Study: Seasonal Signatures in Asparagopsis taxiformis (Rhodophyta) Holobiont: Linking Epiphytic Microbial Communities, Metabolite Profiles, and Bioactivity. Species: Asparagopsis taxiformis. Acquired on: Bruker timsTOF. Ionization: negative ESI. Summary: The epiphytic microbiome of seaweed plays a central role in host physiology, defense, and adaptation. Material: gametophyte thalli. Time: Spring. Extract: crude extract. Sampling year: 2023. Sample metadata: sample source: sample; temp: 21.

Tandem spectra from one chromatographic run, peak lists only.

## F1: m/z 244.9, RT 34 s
# mz|abundance
126.9|999
144.0|398
173.0|309
173.0|325
244.8|585

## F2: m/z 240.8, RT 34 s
# mz|abundance
117.0|200
141.9|168
159.0|949
240.8|999

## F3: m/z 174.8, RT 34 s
# mz|abundance
130.9|999

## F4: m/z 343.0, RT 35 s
# mz|abundance
157.0|254
180.8|58
201.0|999
202.0|92
202.0|89
203.0|67
240.8|88
242.8|74

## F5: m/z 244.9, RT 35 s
# mz|abundance
126.9|999
244.8|924

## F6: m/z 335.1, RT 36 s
# mz|abundance
126.9|999
140.9|77
141.0|225
180.8|75
195.0|81
253.1|85
253.1|104
275.1|120
293.1|110
334.7|282

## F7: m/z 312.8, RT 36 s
# mz|abundance
101.0|427
113.0|200
119.0|410
125.0|166
126.9|822
143.0|135
161.0|260
171.0|117
179.1|214
253.1|999

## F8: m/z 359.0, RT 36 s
# mz|abundance
172.8|337
172.9|163
175.0|284
201.0|473
217.0|999
220.8|204
238.9|144

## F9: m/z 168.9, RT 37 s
# mz|abundance
109.9|652
168.9|999

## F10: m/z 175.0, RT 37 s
# mz|abundance
130.9|999

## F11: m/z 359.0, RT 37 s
# mz|abundance
135.0|95
173.0|133
201.0|625
203.0|100
217.0|999

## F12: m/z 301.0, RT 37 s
# mz|abundance
159.0|999
160.0|322
174.8|355
193.9|199
201.0|450
221.9|232

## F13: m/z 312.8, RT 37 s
# mz|abundance
101.0|533
113.0|200
119.0|566
125.0|88
126.9|494
143.0|82
161.0|228
179.1|154
235.1|77
253.1|999

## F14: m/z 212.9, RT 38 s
# mz|abundance
135.0|134
170.8|999

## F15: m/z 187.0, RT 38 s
# mz|abundance
126.9|999
141.0|979
143.0|897

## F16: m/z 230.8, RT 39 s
# mz|abundance
126.9|999
230.8|352
230.8|377

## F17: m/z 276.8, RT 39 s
# mz|abundance
126.9|999
276.8|549

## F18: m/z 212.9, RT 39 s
# mz|abundance
170.8|999

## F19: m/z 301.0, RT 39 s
# mz|abundance
115.0|190
126.9|446
143.0|343
159.0|999
160.0|119
193.9|300
201.0|175
221.9|281
223.9|153

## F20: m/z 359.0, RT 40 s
# mz|abundance
128.9|132
173.0|181
175.0|215
201.0|241
202.0|109
202.0|106
217.0|999

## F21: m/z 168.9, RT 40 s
# mz|abundance
109.9|999

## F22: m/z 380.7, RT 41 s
# mz|abundance
126.9|999
380.7|96

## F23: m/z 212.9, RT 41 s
# mz|abundance
170.8|999

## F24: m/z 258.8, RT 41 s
# mz|abundance
118.9|999

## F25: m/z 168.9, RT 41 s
# mz|abundance
168.9|999

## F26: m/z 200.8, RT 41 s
# mz|abundance
157.0|999
201.0|154

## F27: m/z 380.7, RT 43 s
# mz|abundance
126.9|999
380.7|128

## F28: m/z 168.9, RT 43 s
# mz|abundance
168.9|999

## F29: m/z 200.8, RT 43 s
# mz|abundance
113.0|434
157.0|999
201.0|441

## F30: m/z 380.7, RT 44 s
# mz|abundance
126.9|999
380.7|128

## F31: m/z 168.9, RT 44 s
# mz|abundance
168.9|999

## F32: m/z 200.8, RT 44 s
# mz|abundance
157.0|999

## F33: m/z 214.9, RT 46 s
# mz|abundance
170.8|999
214.9|650

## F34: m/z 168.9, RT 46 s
# mz|abundance
168.9|999

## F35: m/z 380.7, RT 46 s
# mz|abundance
126.9|999
380.7|133

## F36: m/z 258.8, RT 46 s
# mz|abundance
118.9|883
258.8|999

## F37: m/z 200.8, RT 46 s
# mz|abundance
118.9|545
126.9|597
157.0|999

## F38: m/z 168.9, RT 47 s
# mz|abundance
168.9|999

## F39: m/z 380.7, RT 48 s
# mz|abundance
126.9|999
380.7|103

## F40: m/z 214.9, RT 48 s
# mz|abundance
172.8|999

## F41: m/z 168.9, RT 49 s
# mz|abundance
168.9|999

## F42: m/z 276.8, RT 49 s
# mz|abundance
126.9|999
276.8|691

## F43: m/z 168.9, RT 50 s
# mz|abundance
109.9|397
168.9|999

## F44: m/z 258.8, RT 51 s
# mz|abundance
177.9|999

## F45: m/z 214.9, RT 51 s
# mz|abundance
170.8|999
214.9|531

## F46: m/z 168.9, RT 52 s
# mz|abundance
168.9|999

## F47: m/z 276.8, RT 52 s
# mz|abundance
126.9|999
276.8|550

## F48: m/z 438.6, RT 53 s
# mz|abundance
126.9|87
311.7|999
313.7|336
436.6|44
438.6|324

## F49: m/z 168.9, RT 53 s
# mz|abundance
168.9|999

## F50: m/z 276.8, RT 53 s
# mz|abundance
126.9|999
276.8|600

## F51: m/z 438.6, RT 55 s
# mz|abundance
126.9|125
263.6|53
311.7|999
313.7|227
438.6|371

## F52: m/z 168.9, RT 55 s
# mz|abundance
168.9|999

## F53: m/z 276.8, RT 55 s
# mz|abundance
126.9|999
276.8|414

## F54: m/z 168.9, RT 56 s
# mz|abundance
168.9|999

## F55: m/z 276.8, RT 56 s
# mz|abundance
126.9|999
276.8|411

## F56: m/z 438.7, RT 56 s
# mz|abundance
126.9|133
149.1|31
220.3|32
311.7|999
313.7|152
436.6|30
438.6|220

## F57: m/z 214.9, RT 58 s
# mz|abundance
170.8|908
214.9|999

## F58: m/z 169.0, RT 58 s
# mz|abundance
109.9|424
168.9|999

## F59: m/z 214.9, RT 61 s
# mz|abundance
170.8|999
214.9|941

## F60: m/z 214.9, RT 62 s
# mz|abundance
168.9|505
170.8|999
172.8|430

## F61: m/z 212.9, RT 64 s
# mz|abundance
126.9|999

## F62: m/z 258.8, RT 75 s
# mz|abundance
177.9|999

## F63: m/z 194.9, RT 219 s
# mz|abundance
176.9|999

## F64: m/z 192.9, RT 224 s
# mz|abundance
116.9|999

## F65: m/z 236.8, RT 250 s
# mz|abundance
114.9|999

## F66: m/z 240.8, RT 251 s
# mz|abundance
222.0|999

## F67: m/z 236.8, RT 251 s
# mz|abundance
114.9|999

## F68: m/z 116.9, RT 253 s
# mz|abundance
116.9|999

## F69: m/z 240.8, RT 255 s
# mz|abundance
116.9|999

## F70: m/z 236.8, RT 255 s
# mz|abundance
114.9|999

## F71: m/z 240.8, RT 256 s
# mz|abundance
116.9|999
118.9|863
180.0|863

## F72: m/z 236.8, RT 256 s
# mz|abundance
114.9|999

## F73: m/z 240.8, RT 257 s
# mz|abundance
118.9|999

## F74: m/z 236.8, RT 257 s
# mz|abundance
114.9|999

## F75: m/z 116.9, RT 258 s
# mz|abundance
116.9|999

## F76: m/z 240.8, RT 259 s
# mz|abundance
116.9|999

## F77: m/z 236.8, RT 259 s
# mz|abundance
114.9|842
178.9|999

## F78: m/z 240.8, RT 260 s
# mz|abundance
116.9|999

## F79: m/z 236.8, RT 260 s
# mz|abundance
114.9|999

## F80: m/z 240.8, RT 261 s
# mz|abundance
114.9|999

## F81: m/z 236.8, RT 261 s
# mz|abundance
114.9|999

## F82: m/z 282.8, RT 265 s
# mz|abundance
174.9|999

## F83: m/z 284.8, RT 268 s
# mz|abundance
126.9|999

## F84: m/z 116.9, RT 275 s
# mz|abundance
116.9|999

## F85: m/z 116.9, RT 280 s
# mz|abundance
116.9|999

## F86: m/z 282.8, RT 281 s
# mz|abundance
160.8|999

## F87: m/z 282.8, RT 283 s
# mz|abundance
114.9|912
126.9|709
158.8|999
282.8|550

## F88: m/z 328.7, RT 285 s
# mz|abundance
160.8|999

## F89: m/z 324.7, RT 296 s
# mz|abundance
158.8|999

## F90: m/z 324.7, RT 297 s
# mz|abundance
158.8|999

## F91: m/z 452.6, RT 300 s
# mz|abundance
126.9|292
132.0|226
226.8|248
228.8|999
229.8|221
230.8|475
292.8|905
294.8|210

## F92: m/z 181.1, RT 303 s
# mz|abundance
101.0|883
180.8|999

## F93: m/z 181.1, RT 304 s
# mz|abundance
180.8|999

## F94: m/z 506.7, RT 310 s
# mz|abundance
126.9|486
166.9|107
204.9|77
238.9|999
239.9|100
240.9|86
250.8|266
252.8|406
288.7|79
381.9|89

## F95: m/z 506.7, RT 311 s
# mz|abundance
126.9|774
166.9|205
238.9|999
250.8|252
252.8|650
286.7|120

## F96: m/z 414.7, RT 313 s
# mz|abundance
126.9|93
250.8|253
252.8|999
254.7|244

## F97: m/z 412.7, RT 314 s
# mz|abundance
159.0|174
202.9|107
248.8|321
250.8|999
252.8|190

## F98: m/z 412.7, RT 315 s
# mz|abundance
126.9|115
159.0|176
248.8|127
250.8|999
252.7|153

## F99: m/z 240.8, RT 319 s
# mz|abundance
222.1|999

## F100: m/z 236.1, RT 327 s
# mz|abundance
177.1|999
